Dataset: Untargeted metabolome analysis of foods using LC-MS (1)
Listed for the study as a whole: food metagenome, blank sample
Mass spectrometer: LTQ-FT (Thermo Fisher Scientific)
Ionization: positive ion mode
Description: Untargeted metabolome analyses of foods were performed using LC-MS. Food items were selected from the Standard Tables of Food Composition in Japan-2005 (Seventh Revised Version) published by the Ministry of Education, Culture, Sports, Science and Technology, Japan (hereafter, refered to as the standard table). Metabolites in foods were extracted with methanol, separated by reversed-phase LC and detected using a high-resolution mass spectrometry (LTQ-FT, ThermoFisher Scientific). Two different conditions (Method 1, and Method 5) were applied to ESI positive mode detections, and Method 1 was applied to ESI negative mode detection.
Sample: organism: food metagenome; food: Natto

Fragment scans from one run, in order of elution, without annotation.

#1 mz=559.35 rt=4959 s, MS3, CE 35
# +++, > 25 %
335.360
# ++, 5–25 %
199.091 225.172 243.322 299.237 317.322 515.560 541.690
# +, ≤ 5 %
279.402 427.423

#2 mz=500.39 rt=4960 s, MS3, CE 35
# +++, > 25 %
441.315
# +, ≤ 5 %
181.073 482.447

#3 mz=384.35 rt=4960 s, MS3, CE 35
# +++, > 25 %
338.391 366.433
# ++, 5–25 %
320.388

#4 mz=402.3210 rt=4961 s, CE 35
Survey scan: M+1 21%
# +++, > 25 %
384.387
# ++, 5–25 %
366.431

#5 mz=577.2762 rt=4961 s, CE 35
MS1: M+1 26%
# +++, > 25 %
335.337 558.780 559.420
# ++, 5–25 %
243.239 261.050 317.322 415.332
# +, ≤ 5 %
299.369 518.203 527.727

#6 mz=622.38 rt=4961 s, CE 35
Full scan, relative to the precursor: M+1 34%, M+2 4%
# +++, > 25 %
425.155
# ++, 5–25 %
359.328 389.415 508.938
# +, ≤ 5 %
371.337 533.434 604.384 612.958

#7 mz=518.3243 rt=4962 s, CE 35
# +++, > 25 %
500.420
# ++, 5–25 %
184.009

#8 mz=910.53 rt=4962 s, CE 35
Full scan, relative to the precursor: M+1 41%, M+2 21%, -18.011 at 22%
# +++, > 25 %
383.195 441.027 721.935 842.468 871.322 892.711
# ++, 5–25 %
564.947 665.457 668.804 859.992 869.961 874.396 875.676 876.602

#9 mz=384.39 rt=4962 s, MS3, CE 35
# +++, > 25 %
338.441 366.403
# +, ≤ 5 %
320.428

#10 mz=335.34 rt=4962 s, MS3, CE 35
# +++, > 25 %
243.180 261.193 317.236
# ++, 5–25 %
107.097 118.913 123.054 129.140 133.014 145.121 155.015 163.311 165.244 185.234 189.372 198.657 201.011 225.005 238.560 251.311 259.295 277.297 299.308

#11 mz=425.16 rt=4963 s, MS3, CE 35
# +++, > 25 %
263.597 359.349 371.442 407.349
# ++, 5–25 %
169.259 233.258 238.991 243.378 259.255 261.383 303.472 323.343 341.432 353.122 389.381
# +, ≤ 5 %
153.371 199.313 284.953

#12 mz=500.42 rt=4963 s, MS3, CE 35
# +++, > 25 %
441.267
# ++, 5–25 %
472.356
# +, ≤ 5 %
143.122

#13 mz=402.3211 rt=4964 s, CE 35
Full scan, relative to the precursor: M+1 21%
# +++, > 25 %
384.360
# ++, 5–25 %
366.361

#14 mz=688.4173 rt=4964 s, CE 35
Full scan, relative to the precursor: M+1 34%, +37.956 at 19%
# +++, > 25 %
670.559
# ++, 5–25 %
377.342 394.405 444.195 470.909 511.378 516.210 539.593 557.185 558.507 567.295 571.054 577.539 579.623 599.022 600.357 609.366 636.204 641.701 649.538 652.032 669.259

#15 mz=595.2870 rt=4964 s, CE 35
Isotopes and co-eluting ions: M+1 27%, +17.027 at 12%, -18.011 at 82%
# +++, > 25 %
405.457 455.370 472.006 496.466 539.417 547.083 563.715 575.770 577.428 578.242
# ++, 5–25 %
395.866 430.387 464.369 474.836 481.342 514.027 516.004 549.308 553.071 554.354 560.136 573.304

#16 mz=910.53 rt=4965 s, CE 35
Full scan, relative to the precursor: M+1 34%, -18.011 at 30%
# +++, > 25 %
518.806 523.342 535.087 537.948 547.566 563.385 616.574 632.416 722.185 764.235 772.616 832.462 838.049 838.655 852.822 859.527 875.081 876.439 892.826
# ++, 5–25 %
462.208 476.250 831.855

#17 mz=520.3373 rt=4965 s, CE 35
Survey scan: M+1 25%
# +++, > 25 %
183.993 502.426
# ++, 5–25 %
409.254 468.006 510.731
# +, ≤ 5 %
259.154 405.403 481.940

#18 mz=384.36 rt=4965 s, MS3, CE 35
# +++, > 25 %
366.379
# ++, 5–25 %
320.466 338.390

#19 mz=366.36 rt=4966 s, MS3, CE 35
# +++, > 25 %
320.394 338.299 348.290
# ++, 5–25 %
310.096 348.926
# +, ≤ 5 %
156.151 164.111 237.354 293.993 331.428

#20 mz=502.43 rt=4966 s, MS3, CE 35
# +++, > 25 %
443.395
# ++, 5–25 %
261.349 319.395 415.277

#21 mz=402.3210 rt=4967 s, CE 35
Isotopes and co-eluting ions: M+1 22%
# +++, > 25 %
384.368 385.380
# ++, 5–25 %
367.355

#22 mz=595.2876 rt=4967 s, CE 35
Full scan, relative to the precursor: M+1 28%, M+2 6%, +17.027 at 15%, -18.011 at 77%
# +++, > 25 %
432.180 449.286 577.844 578.602 586.590
# ++, 5–25 %
335.299 336.052 426.213 460.736 465.350 474.294 489.052 491.561 497.458 506.100 521.029 538.373 560.372 565.239 576.894 583.295 584.289

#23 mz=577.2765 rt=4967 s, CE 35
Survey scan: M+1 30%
# +++, > 25 %
317.332 335.295 336.344 415.216 559.224 560.347
# ++, 5–25 %
243.282 244.209 261.163 318.383 416.334 431.682 463.387 556.702
# +, ≤ 5 %
174.180 315.073 412.996 424.436 551.409 563.412

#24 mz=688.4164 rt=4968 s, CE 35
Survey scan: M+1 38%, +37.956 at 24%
# +++, > 25 %
344.372 394.239 412.418 428.360 444.296 500.247 505.446 519.738 543.965 555.550 556.292 557.449 587.701 589.029 632.363 642.186 662.319 670.367 671.452
# ++, 5–25 %
537.303 593.910 628.500

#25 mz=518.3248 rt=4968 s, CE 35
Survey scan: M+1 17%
# +++, > 25 %
500.447
# ++, 5–25 %
184.082
# +, ≤ 5 %
431.888 460.536

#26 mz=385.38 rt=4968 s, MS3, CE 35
# +++, > 25 %
339.399 367.352
# +, ≤ 5 %
321.414

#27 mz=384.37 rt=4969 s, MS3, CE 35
# +++, > 25 %
366.396 367.381
# ++, 5–25 %
321.349 338.549 339.498

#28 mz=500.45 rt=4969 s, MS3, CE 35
# +++, > 25 %
441.416
# ++, 5–25 %
361.815 368.571 375.509 429.333 478.376
# +, ≤ 5 %
157.347 173.148 305.309 351.412

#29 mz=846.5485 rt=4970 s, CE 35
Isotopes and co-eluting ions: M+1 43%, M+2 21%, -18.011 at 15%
# +++, > 25 %
366.134 509.708 543.450 549.369 564.245 617.602 670.551 712.585 800.697 810.495 828.283 835.713
# ++, 5–25 %
537.612 647.552 792.793 812.938

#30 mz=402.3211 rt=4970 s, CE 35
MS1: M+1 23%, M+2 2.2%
# +++, > 25 %
120.013 272.175 278.267 329.304 354.249 357.217 366.902 394.430
# ++, 5–25 %
121.005 141.124 221.088 242.891 252.988 254.174 284.321 285.942 288.212 317.372 333.674 342.888 359.299 372.046

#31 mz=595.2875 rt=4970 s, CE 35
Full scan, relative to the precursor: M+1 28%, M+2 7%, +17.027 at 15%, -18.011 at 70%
# +++, > 25 %
560.369 577.402 578.335
# ++, 5–25 %
317.365 336.255 382.393 396.981 431.366 446.272 451.520 494.070 507.410 519.897 523.386 540.361 552.407 553.751 563.285 564.519 579.090 586.674 587.362

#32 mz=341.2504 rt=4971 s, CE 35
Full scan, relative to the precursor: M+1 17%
# +++, > 25 %
323.268

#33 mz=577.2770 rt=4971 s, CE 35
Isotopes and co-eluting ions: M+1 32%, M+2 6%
# +++, > 25 %
335.292 336.304 559.245 560.363
# ++, 5–25 %
243.236 261.190 317.272 415.289 416.388
# +, ≤ 5 %
299.289 318.065

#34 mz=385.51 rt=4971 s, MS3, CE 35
# +++, > 25 %
367.401
# ++, 5–25 %
321.340 338.877 339.530

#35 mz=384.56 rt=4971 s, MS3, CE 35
# +++, > 25 %
339.417 367.440
# ++, 5–25 %
321.465 338.520 366.420

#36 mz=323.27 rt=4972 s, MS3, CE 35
# +++, > 25 %
245.194 247.185 305.248
# ++, 5–25 %
109.013 121.076 123.047 135.071 144.972 149.067 155.053 168.980 170.967 183.123 185.172 195.067 197.146 223.264 229.061 239.227 267.149 281.234 287.339

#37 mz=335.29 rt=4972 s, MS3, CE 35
# +++, > 25 %
243.297 317.324
# ++, 5–25 %
161.140 175.057 186.914 197.219 217.262 232.960 253.127 260.781 261.420 281.364 291.323 299.308
# +, ≤ 5 %
139.070 159.425 239.450 305.159

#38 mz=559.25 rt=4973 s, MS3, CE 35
# +++, > 25 %
317.132 335.401
# ++, 5–25 %
299.266 350.195 541.421
# +, ≤ 5 %
225.070 474.417

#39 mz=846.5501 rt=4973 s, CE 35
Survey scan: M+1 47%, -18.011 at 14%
# +++, > 25 %
799.553 800.557 827.549 828.565
# ++, 5–25 %
366.012 483.457 552.420 579.426 683.902 685.585 699.511 713.648 715.512 728.311 785.547 786.386 787.650 802.549 809.906 810.924 829.651 832.154

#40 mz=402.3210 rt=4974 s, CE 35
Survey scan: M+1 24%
# +++, > 25 %
384.368 385.385
# +, ≤ 5 %
367.438

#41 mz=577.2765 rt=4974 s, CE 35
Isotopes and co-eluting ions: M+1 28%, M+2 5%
# +++, > 25 %
317.173 335.315 336.371 559.256 560.336
# ++, 5–25 %
212.865 236.813 243.276 299.216 318.114 415.408 446.277 452.105 465.530 482.368 495.054 557.484 561.338 568.774 569.892
# +, ≤ 5 %
262.296 292.299

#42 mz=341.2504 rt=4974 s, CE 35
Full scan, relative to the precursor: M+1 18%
# +++, > 25 %
323.285
# +, ≤ 5 %
247.287

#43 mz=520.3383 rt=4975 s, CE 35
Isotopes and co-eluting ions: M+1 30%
# +++, > 25 %
183.995 502.524
# ++, 5–25 %
501.518 504.169
# +, ≤ 5 %
345.013

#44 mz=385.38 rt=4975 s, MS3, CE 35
# +++, > 25 %
367.350
# ++, 5–25 %
321.393 339.401

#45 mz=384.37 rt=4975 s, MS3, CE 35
# +++, > 25 %
367.386
# ++, 5–25 %
339.455 366.632
# +, ≤ 5 %
321.412 338.276

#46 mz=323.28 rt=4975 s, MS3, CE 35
# +++, > 25 %
245.311 247.119 287.333 305.210
# ++, 5–25 %
130.875 135.137 143.014 146.870 148.930 163.009 167.033 168.968 183.175 184.817 191.275 197.226 205.204 239.232 265.264 277.273 281.452 295.268

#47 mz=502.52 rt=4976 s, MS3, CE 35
# +++, > 25 %
443.380
# ++, 5–25 %
454.420
# +, ≤ 5 %
175.335 296.309 493.142

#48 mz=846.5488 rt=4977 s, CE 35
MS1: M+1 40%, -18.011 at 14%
# +++, > 25 %
799.811 800.829 827.738 828.605
# ++, 5–25 %
357.066 466.430 629.843 679.250 692.324 701.510 706.603 716.175 719.471 728.312 729.577 746.215 786.711 792.183 810.600 811.536 812.245 829.677

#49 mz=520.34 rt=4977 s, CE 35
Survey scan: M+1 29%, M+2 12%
# +++, > 25 %
184.013 502.443
# ++, 5–25 %
501.698

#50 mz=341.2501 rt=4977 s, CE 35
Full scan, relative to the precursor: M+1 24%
# +++, > 25 %
323.292

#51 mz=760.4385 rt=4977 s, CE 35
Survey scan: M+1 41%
# +++, > 25 %
618.415 619.228 742.667 743.701
# ++, 5–25 %
454.104 559.296 575.394 577.422 595.340 629.988 631.395 639.565 641.724 654.728 659.588 681.681 688.327 692.547 716.492 725.199 727.729 741.463

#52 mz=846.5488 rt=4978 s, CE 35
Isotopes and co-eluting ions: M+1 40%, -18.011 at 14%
# +++, > 25 %
310.870 587.444 729.583 801.167 829.590

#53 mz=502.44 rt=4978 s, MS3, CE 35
# +++, > 25 %
443.346
# ++, 5–25 %
289.474 486.490
# +, ≤ 5 %
234.987

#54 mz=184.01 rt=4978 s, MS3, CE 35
# +++, > 25 %
85.845 124.945
# ++, 5–25 %
59.958 166.292

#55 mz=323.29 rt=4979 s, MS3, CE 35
# +++, > 25 %
197.052 245.216 247.161 287.114 295.221 305.291
# ++, 5–25 %
153.159 168.853 175.309 183.113 185.020 198.963 207.133 223.171 227.233 241.283 253.157 261.182 267.087 277.349 279.267 281.200

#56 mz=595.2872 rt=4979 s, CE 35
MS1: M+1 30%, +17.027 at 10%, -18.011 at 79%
# +++, > 25 %
335.312 577.306
# ++, 5–25 %
317.188 559.335 576.572 586.112
# +, ≤ 5 %
269.232 299.160 558.651 578.455 587.150

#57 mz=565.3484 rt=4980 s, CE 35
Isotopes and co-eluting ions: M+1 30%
# +++, > 25 %
384.326
# ++, 5–25 %
383.686
# +, ≤ 5 %
254.219 547.118

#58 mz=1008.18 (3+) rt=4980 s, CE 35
# +++, > 25 %
1994.057 1998.722
# ++, 5–25 %
1856.339 1880.282 1887.990 1889.121 1923.641 1931.672 1949.369 1961.671 1964.336 1968.769 1972.919 1981.883 1984.955 1992.767 1999.609
# +, ≤ 5 %
917.770 1913.701 1965.698 1970.120 1971.763

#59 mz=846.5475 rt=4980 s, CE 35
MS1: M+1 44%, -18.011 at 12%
# +++, > 25 %
617.422 687.376 690.457 717.185 734.892 770.864 800.687 829.009 829.701
# ++, 5–25 %
311.216 368.322 490.872 577.534 673.240 676.426 725.210 729.566 753.339 792.940 794.768 812.123

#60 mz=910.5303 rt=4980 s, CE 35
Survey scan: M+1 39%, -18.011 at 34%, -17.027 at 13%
# +++, > 25 %
596.845 620.709 638.215 722.455 772.972 803.904 810.644 876.349 893.557
# ++, 5–25 %
365.257 371.792 566.619 684.484 687.768 720.377 726.188 738.247 762.500 767.276 796.927 818.878 892.670

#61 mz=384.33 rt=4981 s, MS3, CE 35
# +++, > 25 %
254.338 356.142
# ++, 5–25 %
237.174 272.284 338.865 366.306

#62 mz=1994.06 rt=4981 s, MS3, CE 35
# +++, > 25 %
1975.280 1977.316 1986.580
# ++, 5–25 %
1910.818 1943.028 1955.967 1957.593 1971.822 1978.565 1987.614
# +, ≤ 5 %
1944.093 1953.836 1991.740

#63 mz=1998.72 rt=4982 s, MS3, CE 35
# +++, > 25 %
1836.947 1850.644 1883.151 1961.444 1966.846 1979.365 1980.423 1985.499 1987.617 1988.315 1990.084
# ++, 5–25 %
1920.503 1930.044 1936.077 1947.119 1954.260 1956.450 1968.694 1973.504 1993.052 1995.865 1996.673
